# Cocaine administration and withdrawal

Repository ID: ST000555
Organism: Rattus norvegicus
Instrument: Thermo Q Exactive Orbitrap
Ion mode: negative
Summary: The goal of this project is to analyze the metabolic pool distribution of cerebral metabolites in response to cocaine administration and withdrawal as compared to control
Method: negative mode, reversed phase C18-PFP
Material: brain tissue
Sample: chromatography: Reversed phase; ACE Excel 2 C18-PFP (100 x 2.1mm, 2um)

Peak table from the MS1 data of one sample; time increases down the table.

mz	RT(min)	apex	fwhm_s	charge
622.9	5.32	2.3e4	3	-
774.6	5.32	2.0e4	2	1
915.3	5.32	2.0e4	1	-
488.8	5.32	1.7e4	2	-
738.6	5.32	1.7e4	2	-
627.4	5.32	1.5e4	2	-
947.7	5.32	1.4e4	2	-
341.1	5.32	1.4e4	2	-
364.0	5.32	1.2e4	2	-
890.2	5.32	1.1e4	3	-
862.6	5.32	2.6e4	4	-
307.3	5.32	2.2e4	3	-
656.3	5.32	2.0e4	4	-
959.3	5.32	1.4e4	2	-
641.4	5.32	1.3e4	3	-
173.1	5.32	7.3e3	5	-
313.2	5.33	3.6e4	3	1
698.6	5.33	3.4e4	5	-
599.1	5.33	2.9e4	2	-
832.7	5.33	2.3e4	3	-
415.3	5.34	4.1e4	3	-
760.5	5.34	4.0e4	2	-
297.2	5.34	3.8e4	2	-
289.4	5.34	3.5e4	3	-
651.3	5.34	3.4e4	4	-
457.3	5.34	3.3e4	3	-
416.3	5.34	3.2e4	2	-
608.3	5.34	2.7e4	3	-
871.0	5.34	2.1e4	5	-
664.1	5.34	2.1e4	2	-
205.0	5.34	1.7e4	3	-
272.4	5.34	1.5e4	4	-
85.1	5.34	1.2e4	3	-
896.2	5.34	3.7e4	6	-
337.1	5.34	3.4e4	2	-
967.4	5.34	2.8e4	3	-
600.3	5.34	2.7e4	2	-
366.2	5.34	2.4e4	3	-
969.4	5.34	2.0e4	2	-
458.4	5.34	1.7e4	3	-
473.4	5.34	1.6e4	3	-
121.1	5.34	1.5e4	2	-
113.0	5.34	1.2e4	13	-
617.2	5.35	4.2e4	2	-
863.1	5.35	3.1e4	3	-
829.7	5.35	2.3e4	2	-
649.0	5.35	2.1e4	2	-
680.5	5.35	2.0e4	9	-
670.8	5.35	1.4e4	4	-
271.4	5.35	1.4e4	1	-
807.1	5.35	1.3e4	6	-
687.3	5.35	8.4e3	7	-
365.3	5.36	3.9e4	3	-
921.4	5.36	2.4e4	4	-
794.3	5.36	2.7e4	2	-
818.4	5.36	2.1e4	4	-
810.0	5.36	1.4e4	3	-
685.5	5.36	1.1e4	1	-
731.7	5.36	1.1e4	4	-
668.9	5.37	2.1e4	4	-
580.4	5.37	1.8e4	4	-
655.0	5.37	3.3e4	3	-
916.4	5.37	2.5e4	2	-
411.2	5.37	2.0e4	3	-
383.2	5.37	1.7e4	4	-
686.5	5.37	1.7e4	5	-
564.7	5.37	1.6e4	2	-
377.1	5.38	4.1e4	3	-
863.8	5.38	3.8e4	3	1
897.3	5.38	3.7e4	3	-
917.5	5.38	2.7e4	2	-
409.3	5.38	2.6e4	4	-
855.5	5.38	2.1e4	5	-
184.1	5.38	2.0e4	6	-
904.7	5.38	1.7e4	3	-
749.0	5.38	1.6e4	3	-
259.4	5.38	1.6e4	3	-
471.4	5.38	1.6e4	2	-
410.3	5.38	1.2e4	3	-
551.2	5.38	1.1e4	3	-
87.0	5.38	8.1e3	3	-
311.6	5.39	3.9e4	1	-
750.3	5.39	3.2e4	2	-
858.9	5.39	2.4e4	3	-
392.5	5.39	1.7e4	3	-
185.1	5.39	1.3e4	5	-
441.1	5.39	1.2e4	6	-
861.3	5.39	1.1e4	5	-
421.3	5.39	1.1e4	4	-
683.4	5.40	3.4e4	3	-
725.4	5.40	3.2e4	3	-
816.4	5.40	2.9e4	3	1
780.3	5.40	2.4e4	4	-
892.3	5.40	2.3e4	2	-
649.9	5.40	2.2e4	4	-
900.7	5.40	1.6e4	3	-
369.4	5.40	1.3e4	1	-
400.7	5.40	1.3e4	3	-
573.5	5.40	1.1e4	3	-
613.3	5.40	3.1e4	3	-
478.2	5.40	2.7e4	2	-
886.1	5.40	2.5e4	3	-
738.8	5.40	2.0e4	3	-
869.0	5.40	1.9e4	4	-
906.9	5.40	1.5e4	3	-
167.1	5.40	1.4e4	2	-
857.5	5.41	4.0e4	4	-
867.6	5.41	3.8e4	3	-
359.4	5.41	3.6e4	4	1
804.4	5.41	3.6e4	3	1
789.1	5.41	2.6e4	3	-
483.4	5.41	2.5e4	4	-
669.7	5.41	2.5e4	1	-
649.2	5.41	2.1e4	2	-
115.1	5.41	1.6e4	1	-
319.3	5.41	1.6e4	2	-
729.5	5.41	1.2e4	2	-
895.5	5.41	4.1e4	3	-
317.4	5.41	4.1e4	3	-
381.4	5.41	3.8e4	5	-
229.2	5.41	2.5e4	2	-
299.4	5.41	2.1e4	2	-
942.6	5.41	1.9e4	4	-
672.3	5.41	1.8e4	4	-
822.6	5.41	1.4e4	3	-
979.7	5.41	1.0e4	2	-
634.4	5.42	4.1e4	3	-
681.4	5.42	4.0e4	4	-
628.3	5.42	3.6e4	5	-
792.4	5.42	2.8e4	3	-
213.2	5.42	1.7e4	2	-
223.2	5.42	1.3e4	7	-
425.2	5.42	9.7e3	2	-
849.1	5.42	8.0e3	3	-
607.2	5.43	4.1e4	3	-
790.6	5.43	3.8e4	2	1
314.9	5.43	3.3e4	2	-
940.2	5.43	3.3e4	2	-
745.2	5.43	3.1e4	2	-
309.4	5.43	3.0e4	3	-
794.2	5.43	2.8e4	3	-
435.2	5.43	2.6e4	2	-
795.3	5.43	2.4e4	2	-
992.6	5.43	2.1e4	4	-
888.7	5.43	1.8e4	3	-
844.9	5.43	1.4e4	2	-
999.5	5.43	1.1e4	2	-
447.4	5.43	4.2e4	4	-
893.1	5.43	3.1e4	3	-
781.2	5.43	3.0e4	2	-
793.7	5.43	2.4e4	6	-
932.0	5.43	2.3e4	2	-
996.8	5.43	1.9e4	2	-
884.6	5.43	1.9e4	2	-
973.4	5.43	1.4e4	2	-
903.7	5.44	3.9e4	2	-
806.2	5.44	2.9e4	6	-
368.1	5.44	2.2e4	3	-
506.2	5.44	7.4e3	2	-
891.5	5.45	4.1e4	3	-
353.3	5.45	4.0e4	3	-
834.4	5.45	3.1e4	3	-
894.8	5.45	2.8e4	3	-
780.6	5.45	1.8e4	2	-
633.6	5.45	1.6e4	7	-
95.0	5.45	1.2e4	6	-
902.5	5.45	3.4e4	4	-
479.5	5.45	3.4e4	2	-
448.6	5.45	3.3e4	4	-
439.5	5.45	2.9e4	3	-
842.5	5.46	3.8e4	3	-
802.3	5.46	3.0e4	4	-
665.0	5.46	2.9e4	3	-
521.5	5.46	2.0e4	2	-
377.4	5.46	1.6e4	4	-
225.3	5.46	1.5e4	3	-
854.2	5.46	1.4e4	2	-
857.3	5.46	1.2e4	3	-
391.2	5.46	1.2e4	3	-
752.6	5.46	1.1e4	5	-
923.6	5.46	1.0e4	2	-
622.3	5.47	4.0e4	3	-
623.1	5.47	3.9e4	2	-
794.3	5.47	3.9e4	3	-
517.6	5.47	3.5e4	3	-
934.1	5.47	3.3e4	3	-
869.4	5.47	2.9e4	3	1
545.3	5.47	2.6e4	2	-
316.2	5.47	2.6e4	3	-
674.4	5.47	2.2e4	3	-
348.3	5.47	2.0e4	6	-
594.4	5.47	1.8e4	3	-
803.6	5.47	1.7e4	5	-
115.1	5.47	1.4e4	2	-
652.4	5.47	3.9e4	3	-
971.5	5.47	3.4e4	2	-
920.4	5.47	3.3e4	4	-
650.4	5.47	3.0e4	5	-
938.9	5.47	2.9e4	2	-
397.4	5.47	2.9e4	3	-
